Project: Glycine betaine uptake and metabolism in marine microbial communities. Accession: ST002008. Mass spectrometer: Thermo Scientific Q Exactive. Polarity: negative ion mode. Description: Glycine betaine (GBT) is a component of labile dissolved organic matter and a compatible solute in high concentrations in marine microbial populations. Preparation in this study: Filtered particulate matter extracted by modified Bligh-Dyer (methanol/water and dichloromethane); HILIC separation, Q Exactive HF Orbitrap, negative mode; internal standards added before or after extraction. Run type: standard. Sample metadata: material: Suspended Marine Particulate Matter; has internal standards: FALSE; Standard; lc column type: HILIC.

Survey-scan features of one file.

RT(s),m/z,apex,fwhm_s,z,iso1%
1148,146.0543,1.0e5,8,-,-
1149,214.0806,1.8e5,44,-,-
1149,96.9686,1.7e5,51,-,-
1149,206.9521,1.3e5,39,-,-
1150,157.0115,1.2e5,7,-,-
1150,121.0396,3.5e5,15,-,-
1150,72.0079,1.9e5,20,-,-
1150,133.9840,1.5e5,78,-,-
1150,138.0187,1.4e5,7,-,-
1150,304.9206,1.2e5,25,-,-
1151,214.9333,1.1e5,18,-,-
1152,205.1594,1.7e5,18,-,-
1153,60.9474,3.6e5,29,-,-
1153,61.0358,2.9e5,32,-,-
1155,227.8500,2.1e5,9,-,-
1156,60.9807,2.6e5,13,-,-
1157,61.0270,3.4e5,16,-,-
1157,135.9442,1.3e5,6,-,-
1157,105.9348,1.1e5,35,-,-
1158,256.9109,1.5e5,12,-,-
1158,171.1383,1.2e5,13,-,-
1160,122.0349,7.0e5,8,-,-
1160,68.0130,6.8e5,8,-,-
1160,157.0511,5.0e5,8,-,-
1160,66.0085,4.3e5,6,-,-
1160,107.0239,4.3e5,8,-,-
1160,107.0433,3.8e5,10,-,-
1160,110.0348,3.3e5,7,-,-
1160,138.0663,3.1e5,7,-,-
1160,93.0082,2.6e5,11,-,-
1160,265.9100,2.2e5,8,-,-
1160,116.0243,2.1e5,14,-,-
1160,61.0039,2.1e5,5,-,-
1160,172.0622,2.0e5,20,-,-
1160,134.9809,1.6e5,26,-,-
1160,72.9919,1.2e5,9,-,-
1160,134.0714,9.8e4,4,-,-
1160,112.0393,9.1e4,7,-,-
1160,257.9216,8.3e4,8,-,-
1161,202.0730,3.1e5,9,-,-
1161,187.0620,3.0e5,9,-,-
1161,65.9972,2.5e5,6,-,-
1161,123.0189,1.7e5,7,-,-
1161,216.0889,1.7e5,9,-,-
1161,184.0622,1.5e5,11,-,-
1161,193.0726,1.4e5,7,-,-
1161,140.0455,1.4e5,6,-,-
1161,147.0304,1.2e5,5,-,-
1161,94.0035,1.2e5,9,-,-
1161,94.0286,1.1e5,6,-,-
1161,174.0667,1.1e5,6,-,-
1161,200.0935,1.1e5,7,-,-
1161,188.0571,9.8e4,13,-,-
1161,138.0299,9.8e4,8,-,-
1163,227.8489,2.0e5,46,-,-
1163,96.0555,1.4e5,9,-,-
1163,110.0430,1.2e5,19,-,-
1163,61.0368,1.2e5,9,-,-
1163,222.9146,7.6e4,14,-,-
1164,144.0558,2.2e5,8,-,-
1164,191.0935,1.3e5,6,-,-
1164,133.0590,1.2e5,7,-,-
1164,185.0826,1.2e5,8,-,-
1164,178.0616,1.2e5,6,-,-
1165,61.0010,9.1e5,7,-,-
1165,60.8695,6.3e5,10,-,-
1165,80.0105,9.8e4,18,-,-
1166,101.0232,1.5e5,6,-,-
1167,115.0139,1.5e5,9,-,-
1168,141.0005,1.0e5,18,-,-
1169,66.0085,5.7e5,6,-,-
1169,65.9972,3.6e5,5,-,-
1169,108.0192,3.5e5,8,-,-
1169,99.0188,3.0e5,8,-,-
1169,67.0290,2.2e5,11,-,-
1169,108.0555,1.2e5,21,-,-
1169,166.0537,9.9e4,12,-,-
1169,110.0236,9.5e4,9,-,-
1170,110.0348,4.2e5,6,-,-
1170,123.0189,1.9e5,20,-,-
1170,140.0455,1.7e5,6,-,-
1170,127.0502,1.4e5,6,-,-
1170,101.0345,8.4e4,15,-,-
1170,117.0186,7.9e4,8,-,-
1172,60.9565,2.8e5,12,-,-
1172,95.9790,8.8e4,6,-,-
1173,236.9146,9.7e4,7,-,-
1174,265.9103,1.6e5,13,-,-
1175,60.8695,6.2e5,21,-,-
1175,76.9688,1.4e5,17,-,-
1175,108.0385,1.3e5,10,-,-
1175,188.9538,1.2e5,26,-,-
1175,185.0825,1.0e5,10,-,-
1175,164.0823,1.0e5,9,-,-
1175,123.9009,9.6e4,8,-,-
1176,130.0400,6.1e5,4,-,-
1176,90.0086,5.8e5,5,-,-
1176,89.0133,2.6e5,6,-,-
1176,150.0300,1.4e5,10,-,-
1176,138.0187,9.7e4,9,-,-
